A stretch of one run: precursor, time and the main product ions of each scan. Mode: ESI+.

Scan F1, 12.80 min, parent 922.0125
| m/z | Intensity |
| --- | --- |
| 922.0167 | 1.00 |
| 622.0233 | 0.18 |
| 586.6549 | 0.06 |
| 624.0416 | 0.05 |
| 655.9761 | 0.04 |
| 706.0062 | 0.04 |
| 280.2942 | 0.04 |
| 223.9937 | 0.04 |
| 295.8970 | 0.04 |
| 678.0123 | 0.04 |
| 479.0205 | 0.04 |
| 792.1016 | 0.04 |
| 855.6785 | 0.04 |
| 305.1662 | 0.04 |
| 524.8834 | 0.03 |
| 623.0588 | 0.03 |
| 540.0043 | 0.03 |
| 341.9001 | 0.03 |
| 460.7775 | 0.03 |

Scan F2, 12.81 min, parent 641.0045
| m/z | Intensity |
| --- | --- |
| 602.0248 | 1.00 |
| 641.0060 | 0.12 |
| 622.0363 | 0.12 |
| 603.0193 | 0.11 |
| 518.0223 | 0.10 |
| 582.0150 | 0.09 |
| 637.9611 | 0.05 |
| 265.9293 | 0.04 |
| 539.9863 | 0.04 |
| 586.2095 | 0.04 |
| 618.9553 | 0.04 |
| 542.0088 | 0.04 |
| 604.0236 | 0.04 |
| 312.0562 | 0.03 |
| 541.0118 | 0.03 |
| 281.8927 | 0.03 |
| 459.9834 | 0.03 |
| 619.9630 | 0.03 |
| 478.9667 | 0.03 |
| 277.1758 | 0.03 |
| 202.9824 | 0.03 |
| 570.7676 | 0.03 |

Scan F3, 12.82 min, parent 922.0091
| m/z | Intensity |
| --- | --- |
| 922.0112 | 1.00 |
| 622.0248 | 0.26 |
| 705.9843 | 0.12 |
| 722.9629 | 0.07 |
| 457.9921 | 0.07 |
| 623.0573 | 0.06 |
| 789.9913 | 0.06 |
| 890.9375 | 0.06 |
| 782.4453 | 0.05 |
| 573.3734 | 0.05 |
| 694.8042 | 0.05 |
| 572.7106 | 0.05 |
| 540.9340 | 0.05 |
| 697.9994 | 0.05 |
| 273.1091 | 0.05 |
| 440.7943 | 0.05 |
| 508.7426 | 0.05 |
| 678.9566 | 0.05 |
| 303.1615 | 0.05 |
| 564.1255 | 0.04 |

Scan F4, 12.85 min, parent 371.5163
| m/z | Intensity |
| --- | --- |
| 259.9734 | 1.00 |
| 318.9992 | 0.74 |
| 327.6595 | 0.62 |
| 248.8869 | 0.55 |
| 310.9799 | 0.54 |
| 319.9935 | 0.51 |

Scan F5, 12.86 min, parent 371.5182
| m/z | Intensity |
| --- | --- |
| 308.9941 | 1.00 |
| 270.9724 | 0.64 |
| 290.9800 | 0.39 |
| 328.0009 | 0.36 |
| 297.9939 | 0.36 |
| 317.2605 | 0.34 |
| 279.9880 | 0.31 |
| 156.9943 | 0.27 |
| 254.9247 | 0.27 |
| 318.9955 | 0.27 |
| 323.2196 | 0.27 |
| 247.9380 | 0.26 |
| 290.9286 | 0.26 |
| 243.9263 | 0.25 |

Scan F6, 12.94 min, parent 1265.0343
| m/z | Intensity |
| --- | --- |
| 644.0104 | 1.00 |
| 645.0023 | 0.15 |
| 622.0246 | 0.11 |
| 646.0178 | 0.07 |
| 623.0388 | 0.04 |
| 670.1403 | 0.04 |
| 867.0094 | 0.04 |
| 779.2486 | 0.04 |
| 568.7337 | 0.03 |
| 261.0814 | 0.03 |

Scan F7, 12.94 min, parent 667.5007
| m/z | Intensity |
| --- | --- |
| 622.0300 | 1.00 |
| 602.0193 | 0.36 |
| 623.0430 | 0.16 |
| 540.0167 | 0.10 |
| 455.9808 | 0.08 |
| 603.0261 | 0.08 |
| 582.0226 | 0.07 |
| 477.9959 | 0.07 |
| 520.0014 | 0.06 |
| 659.9769 | 0.05 |
| 353.9708 | 0.05 |
| 331.9584 | 0.05 |
| 310.9291 | 0.04 |
| 327.9610 | 0.04 |
| 562.0037 | 0.04 |
| 153.0217 | 0.04 |
| 655.9427 | 0.04 |
| 413.9785 | 0.04 |
| 541.0164 | 0.04 |
| 243.0959 | 0.04 |
| 657.9971 | 0.04 |
| 621.9620 | 0.03 |

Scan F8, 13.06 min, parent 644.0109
| m/z | Intensity |
| --- | --- |
| 644.0051 | 1.00 |
| 602.0232 | 0.66 |
| 582.0164 | 0.16 |
| 637.9798 | 0.11 |
| 603.0244 | 0.10 |
| 435.9799 | 0.08 |
| 517.9924 | 0.07 |
| 639.9749 | 0.07 |
| 290.9348 | 0.07 |
| 455.9893 | 0.07 |
| 457.9927 | 0.06 |
| 562.0085 | 0.06 |
| 233.0159 | 0.06 |
| 617.9700 | 0.06 |
| 540.0182 | 0.05 |
| 477.9924 | 0.05 |
| 204.9675 | 0.05 |
| 542.0089 | 0.05 |
| 287.9278 | 0.05 |
| 419.1225 | 0.05 |
| 501.9948 | 0.05 |
| 638.9713 | 0.05 |

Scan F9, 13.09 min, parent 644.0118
| m/z | Intensity |
| --- | --- |
| 644.0052 | 1.00 |
| 602.0236 | 0.93 |
| 603.0415 | 0.22 |
| 542.0144 | 0.12 |
| 582.0475 | 0.11 |
| 562.0128 | 0.11 |
| 540.0010 | 0.11 |
| 604.0250 | 0.11 |
| 309.9468 | 0.10 |
| 517.9951 | 0.10 |
| 622.0294 | 0.10 |
| 226.9701 | 0.09 |
| 581.9894 | 0.08 |
| 289.9238 | 0.08 |
| 521.9970 | 0.08 |
| 639.9745 | 0.08 |
| 319.1930 | 0.07 |
| 499.9773 | 0.07 |
| 100.9816 | 0.07 |
| 518.9955 | 0.07 |
| 477.9714 | 0.06 |
| 138.0063 | 0.06 |

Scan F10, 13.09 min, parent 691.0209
| m/z | Intensity |
| --- | --- |
| 602.0253 | 1.00 |
| 540.0066 | 0.89 |
| 582.0256 | 0.25 |
| 648.9943 | 0.21 |
| 519.9974 | 0.21 |
| 650.9825 | 0.19 |
| 477.9900 | 0.18 |
| 603.0290 | 0.13 |
| 675.9535 | 0.13 |
| 415.9904 | 0.12 |
| 676.9329 | 0.12 |
| 541.0128 | 0.11 |
| 393.9742 | 0.10 |
| 622.0162 | 0.09 |
| 457.9817 | 0.09 |
| 395.9651 | 0.08 |
| 437.9712 | 0.08 |
| 675.8041 | 0.07 |
| 649.9982 | 0.07 |
| 562.0095 | 0.07 |
| 655.9520 | 0.07 |
| 659.9791 | 0.07 |

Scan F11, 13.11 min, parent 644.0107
| m/z | Intensity |
| --- | --- |
| 644.0087 | 1.00 |
| 602.0197 | 0.80 |
| 603.0187 | 0.17 |
| 562.0196 | 0.16 |
| 455.9875 | 0.14 |
| 268.9265 | 0.13 |
| 582.0151 | 0.11 |
| 542.0046 | 0.11 |
| 247.9318 | 0.09 |
| 517.9969 | 0.09 |
| 540.0024 | 0.08 |
| 637.9734 | 0.08 |
| 288.9405 | 0.08 |
| 270.9382 | 0.07 |
| 250.9830 | 0.07 |
| 640.9868 | 0.07 |
| 518.1431 | 0.06 |
| 468.3001 | 0.06 |
| 599.9683 | 0.06 |
| 216.0285 | 0.06 |
| 417.0123 | 0.06 |
| 457.9847 | 0.06 |

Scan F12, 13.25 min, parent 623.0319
| m/z | Intensity |
| --- | --- |
| 540.0062 | 1.00 |
| 623.0321 | 0.88 |
| 477.9895 | 0.38 |
| 558.0162 | 0.36 |
| 393.9703 | 0.25 |
| 475.9932 | 0.21 |
| 455.9872 | 0.18 |
| 413.9759 | 0.15 |
| 415.9716 | 0.14 |
| 331.9539 | 0.13 |
| 541.0081 | 0.12 |
| 351.9590 | 0.09 |
| 289.9417 | 0.06 |
| 457.9836 | 0.06 |
| 353.9569 | 0.05 |
| 395.9676 | 0.05 |
| 333.9468 | 0.05 |
| 373.9646 | 0.05 |
| 478.9880 | 0.05 |
| 287.9479 | 0.04 |
| 329.9579 | 0.04 |
| 291.9401 | 0.04 |

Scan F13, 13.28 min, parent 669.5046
| m/z | Intensity |
| --- | --- |
| 622.0285 | 1.00 |
| 602.0302 | 0.21 |
| 623.0345 | 0.18 |
| 540.0098 | 0.10 |
| 226.9317 | 0.06 |
| 621.9713 | 0.06 |
| 641.5259 | 0.06 |
| 641.0173 | 0.06 |
| 603.0477 | 0.05 |
| 551.6849 | 0.05 |
| 624.0032 | 0.04 |
| 477.9869 | 0.04 |
| 533.0437 | 0.04 |
| 651.0063 | 0.03 |
| 413.1742 | 0.03 |
| 639.9572 | 0.03 |

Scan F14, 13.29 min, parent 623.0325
| m/z | Intensity |
| --- | --- |
| 540.0062 | 1.00 |
| 623.0330 | 0.96 |
| 477.9886 | 0.38 |
| 558.0180 | 0.33 |
| 393.9703 | 0.21 |
| 475.9924 | 0.20 |
| 455.9888 | 0.18 |
| 413.9775 | 0.15 |
| 331.9541 | 0.14 |
| 415.9721 | 0.13 |
| 541.0084 | 0.11 |
| 351.9613 | 0.08 |
| 457.9838 | 0.06 |
| 289.9435 | 0.05 |
| 478.9876 | 0.05 |
| 353.9559 | 0.05 |
| 333.9500 | 0.05 |
| 290.9279 | 0.04 |
| 559.0195 | 0.04 |
| 373.9646 | 0.04 |
| 287.9471 | 0.04 |
| 395.9669 | 0.04 |

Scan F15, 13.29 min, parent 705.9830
| m/z | Intensity |
| --- | --- |
| 644.0099 | 1.00 |
| 705.9839 | 0.58 |
| 602.0256 | 0.44 |
| 645.0159 | 0.21 |
| 685.9816 | 0.20 |
| 582.0116 | 0.19 |
| 622.0211 | 0.09 |
| 666.0013 | 0.09 |
| 583.0063 | 0.06 |
| 703.9846 | 0.06 |
| 603.0291 | 0.06 |
| 145.9735 | 0.05 |

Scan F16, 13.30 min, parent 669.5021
| m/z | Intensity |
| --- | --- |
| 622.0308 | 1.00 |
| 602.0222 | 0.26 |
| 540.0044 | 0.09 |
| 623.0300 | 0.09 |
| 582.0163 | 0.07 |
| 641.0065 | 0.05 |
| 634.0198 | 0.05 |
| 460.9867 | 0.05 |
| 300.9837 | 0.04 |
| 331.9366 | 0.04 |
| 253.9353 | 0.04 |
| 628.9832 | 0.04 |
| 644.2687 | 0.04 |
| 525.7656 | 0.04 |
| 269.9382 | 0.04 |
| 590.8237 | 0.04 |
| 499.9848 | 0.04 |
| 264.9300 | 0.04 |
| 624.9425 | 0.04 |
| 651.9356 | 0.04 |

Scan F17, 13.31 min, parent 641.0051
| m/z | Intensity |
| --- | --- |
| 602.0233 | 1.00 |
| 603.0305 | 0.13 |
| 540.0085 | 0.10 |
| 637.9733 | 0.09 |
| 641.0035 | 0.08 |
| 582.0298 | 0.07 |
| 541.0211 | 0.06 |
| 331.2128 | 0.06 |
| 393.9695 | 0.06 |
| 518.0247 | 0.06 |
| 583.0114 | 0.06 |
| 456.0002 | 0.05 |
| 622.0250 | 0.05 |
| 582.0059 | 0.05 |
| 477.9822 | 0.05 |
| 517.9958 | 0.04 |
| 562.0143 | 0.04 |
| 605.3440 | 0.04 |
| 533.9392 | 0.04 |
| 175.0132 | 0.04 |
| 500.1704 | 0.03 |
| 412.8045 | 0.03 |

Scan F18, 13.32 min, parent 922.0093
| m/z | Intensity |
| --- | --- |
| 922.0134 | 1.00 |
| 644.0031 | 0.11 |
| 728.9449 | 0.05 |
| 340.9211 | 0.05 |
| 677.9789 | 0.05 |
| 303.1906 | 0.05 |
| 622.0319 | 0.04 |
| 301.1956 | 0.04 |
| 904.4437 | 0.04 |
| 178.9725 | 0.04 |
| 454.7179 | 0.04 |

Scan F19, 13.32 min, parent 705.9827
| m/z | Intensity |
| --- | --- |
| 644.0212 | 1.00 |
| 705.9874 | 0.67 |
| 602.0247 | 0.27 |
| 582.0203 | 0.20 |
| 645.0009 | 0.16 |
| 603.0252 | 0.15 |
| 685.9774 | 0.11 |
| 622.0131 | 0.10 |
| 456.0187 | 0.08 |
| 635.8171 | 0.08 |
| 666.9673 | 0.07 |
| 563.0413 | 0.07 |
| 617.9648 | 0.07 |
| 393.9655 | 0.06 |
| 647.5109 | 0.06 |
| 344.0477 | 0.06 |
| 391.1102 | 0.06 |
| 519.9890 | 0.06 |
| 562.0325 | 0.06 |

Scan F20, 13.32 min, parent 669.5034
| m/z | Intensity |
| --- | --- |
| 622.0263 | 1.00 |
| 623.0366 | 0.18 |
| 602.0192 | 0.18 |
| 648.9858 | 0.08 |
| 540.0021 | 0.06 |
| 519.9935 | 0.04 |
| 638.9822 | 0.04 |
| 478.0030 | 0.04 |
| 622.9430 | 0.04 |
| 624.0354 | 0.04 |
| 562.0286 | 0.04 |
| 646.9913 | 0.03 |
| 227.9645 | 0.03 |
| 613.0958 | 0.03 |
| 623.1348 | 0.03 |
| 337.2023 | 0.03 |

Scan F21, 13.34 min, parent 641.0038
| m/z | Intensity |
| --- | --- |
| 602.0204 | 1.00 |
| 603.0245 | 0.14 |
| 641.0104 | 0.13 |
| 582.0228 | 0.12 |
| 604.0168 | 0.10 |
| 583.0168 | 0.08 |
| 540.0214 | 0.07 |
| 542.0016 | 0.07 |
| 439.9440 | 0.06 |
| 331.2188 | 0.06 |
| 392.8701 | 0.06 |
| 601.9505 | 0.06 |
| 413.9798 | 0.06 |
| 375.8002 | 0.06 |
| 267.0928 | 0.05 |
| 393.9753 | 0.05 |
| 373.9757 | 0.05 |
| 353.9597 | 0.05 |
| 601.9114 | 0.05 |
| 518.0094 | 0.05 |
| 562.0026 | 0.05 |
| 626.7478 | 0.05 |

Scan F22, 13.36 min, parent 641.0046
| m/z | Intensity |
| --- | --- |
| 602.0229 | 1.00 |
| 640.9955 | 0.13 |
| 603.0298 | 0.10 |
| 540.0081 | 0.08 |
| 637.9650 | 0.05 |
| 510.2386 | 0.05 |
| 617.9848 | 0.05 |
| 600.8510 | 0.05 |
| 604.0251 | 0.04 |
| 156.9971 | 0.04 |
| 541.0303 | 0.04 |
| 519.9927 | 0.04 |
| 582.0233 | 0.04 |
| 592.9630 | 0.04 |
| 499.9997 | 0.04 |
| 521.9991 | 0.04 |
| 615.8282 | 0.04 |
| 314.9629 | 0.03 |
| 535.7690 | 0.03 |
| 426.2991 | 0.03 |

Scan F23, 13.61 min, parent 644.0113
| m/z | Intensity |
| --- | --- |
| 644.0102 | 1.00 |
| 602.0245 | 0.68 |
| 582.0181 | 0.22 |
| 603.0220 | 0.16 |
| 455.9918 | 0.14 |
| 640.9990 | 0.10 |
| 288.9819 | 0.09 |
| 637.9665 | 0.08 |
| 601.9231 | 0.08 |
| 125.9910 | 0.08 |
| 562.0130 | 0.07 |
| 282.0703 | 0.07 |
| 371.9510 | 0.06 |
| 373.9742 | 0.06 |
| 617.9651 | 0.06 |
| 350.9533 | 0.06 |
| 540.0089 | 0.06 |
| 191.9689 | 0.05 |
| 518.0042 | 0.05 |
| 624.0223 | 0.05 |
| 280.9855 | 0.05 |
| 406.0929 | 0.05 |

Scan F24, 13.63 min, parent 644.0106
| m/z | Intensity |
| --- | --- |
| 644.0109 | 1.00 |
| 602.0257 | 0.86 |
| 582.0090 | 0.21 |
| 603.0251 | 0.16 |
| 268.9840 | 0.10 |
| 637.9874 | 0.09 |
| 433.9923 | 0.08 |
| 562.0139 | 0.08 |
| 604.0266 | 0.07 |
| 538.0036 | 0.07 |
| 393.9731 | 0.07 |
| 280.9749 | 0.06 |
| 639.9771 | 0.06 |
| 338.9524 | 0.06 |
| 563.0268 | 0.06 |
| 356.8410 | 0.05 |
| 352.9451 | 0.05 |
| 542.0295 | 0.05 |
| 638.9835 | 0.05 |
| 198.9999 | 0.05 |
| 641.9989 | 0.05 |
| 228.9324 | 0.04 |

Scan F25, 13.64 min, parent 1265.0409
| m/z | Intensity |
| --- | --- |
| 644.0123 | 1.00 |
| 645.0058 | 0.14 |
| 622.0259 | 0.13 |
| 688.1264 | 0.07 |
| 1028.8890 | 0.06 |
| 1119.7439 | 0.06 |
| 460.7625 | 0.06 |
| 1124.5070 | 0.05 |

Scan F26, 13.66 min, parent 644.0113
| m/z | Intensity |
| --- | --- |
| 644.0141 | 1.00 |
| 602.0182 | 0.51 |
| 603.0248 | 0.19 |
| 582.0142 | 0.17 |
| 517.9973 | 0.12 |
| 540.0055 | 0.11 |
| 542.0401 | 0.08 |
| 541.9987 | 0.08 |
| 520.0064 | 0.08 |
| 637.9766 | 0.07 |
| 478.9277 | 0.07 |
| 538.0134 | 0.06 |
| 368.8025 | 0.06 |
| 562.0040 | 0.06 |
| 407.9112 | 0.06 |
| 263.9542 | 0.06 |
| 265.0459 | 0.05 |
| 282.9922 | 0.05 |
| 461.0013 | 0.05 |
| 245.9312 | 0.05 |
| 537.9692 | 0.05 |
| 584.0201 | 0.05 |

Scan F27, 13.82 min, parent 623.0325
| m/z | Intensity |
| --- | --- |
| 540.0067 | 1.00 |
| 623.0319 | 0.93 |
| 477.9895 | 0.40 |
| 558.0168 | 0.33 |
| 475.9938 | 0.24 |
| 393.9710 | 0.21 |
| 455.9880 | 0.20 |
| 413.9784 | 0.16 |
| 415.9734 | 0.16 |
| 541.0103 | 0.11 |
| 331.9544 | 0.11 |
| 351.9610 | 0.10 |
| 457.9843 | 0.07 |
| 289.9439 | 0.07 |
| 478.9894 | 0.06 |
| 353.9553 | 0.06 |
| 291.9395 | 0.05 |
| 559.0197 | 0.05 |
| 333.9501 | 0.05 |
| 287.9476 | 0.04 |
| 373.9654 | 0.04 |
| 269.9363 | 0.04 |

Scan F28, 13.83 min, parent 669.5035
| m/z | Intensity |
| --- | --- |
| 622.0303 | 1.00 |
| 623.0373 | 0.19 |
| 602.0125 | 0.16 |
| 540.0060 | 0.13 |
| 582.0090 | 0.12 |
| 541.0020 | 0.10 |
| 352.9510 | 0.09 |
| 384.9077 | 0.08 |
| 603.0381 | 0.08 |
| 519.9874 | 0.08 |
| 477.9830 | 0.06 |
| 351.9985 | 0.06 |
| 517.9499 | 0.06 |
| 654.8015 | 0.06 |
| 337.2247 | 0.05 |
| 290.9781 | 0.05 |

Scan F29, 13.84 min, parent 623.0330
| m/z | Intensity |
| --- | --- |
| 540.0077 | 1.00 |
| 623.0336 | 0.95 |
| 477.9904 | 0.37 |
| 558.0178 | 0.32 |
| 475.9957 | 0.24 |
| 393.9716 | 0.21 |
| 455.9891 | 0.19 |
| 413.9784 | 0.14 |
| 541.0109 | 0.13 |
| 415.9734 | 0.13 |
| 331.9549 | 0.11 |
| 351.9628 | 0.07 |
| 289.9442 | 0.06 |
| 457.9860 | 0.06 |
| 478.9921 | 0.05 |
| 290.9290 | 0.04 |
| 395.9679 | 0.04 |
| 291.9416 | 0.04 |
| 329.9586 | 0.04 |
| 353.9591 | 0.04 |
| 269.9401 | 0.04 |
| 311.9491 | 0.04 |

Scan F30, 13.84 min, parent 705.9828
| m/z | Intensity |
| --- | --- |
| 644.0203 | 1.00 |
| 705.9882 | 0.40 |
| 602.0244 | 0.40 |
| 622.0176 | 0.11 |
| 517.9990 | 0.11 |
| 582.0414 | 0.11 |
| 657.9888 | 0.09 |
| 520.0062 | 0.09 |
| 697.9830 | 0.09 |
| 603.0191 | 0.09 |
| 685.8330 | 0.08 |
| 470.0060 | 0.06 |
| 497.9868 | 0.05 |

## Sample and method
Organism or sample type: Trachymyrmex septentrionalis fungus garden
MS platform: maXis
Study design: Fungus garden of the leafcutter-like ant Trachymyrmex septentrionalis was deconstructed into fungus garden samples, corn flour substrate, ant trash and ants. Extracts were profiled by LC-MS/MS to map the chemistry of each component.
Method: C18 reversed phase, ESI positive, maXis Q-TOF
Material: fungus garden
Extract: dichloromethane:methanol 2:1
Dataset: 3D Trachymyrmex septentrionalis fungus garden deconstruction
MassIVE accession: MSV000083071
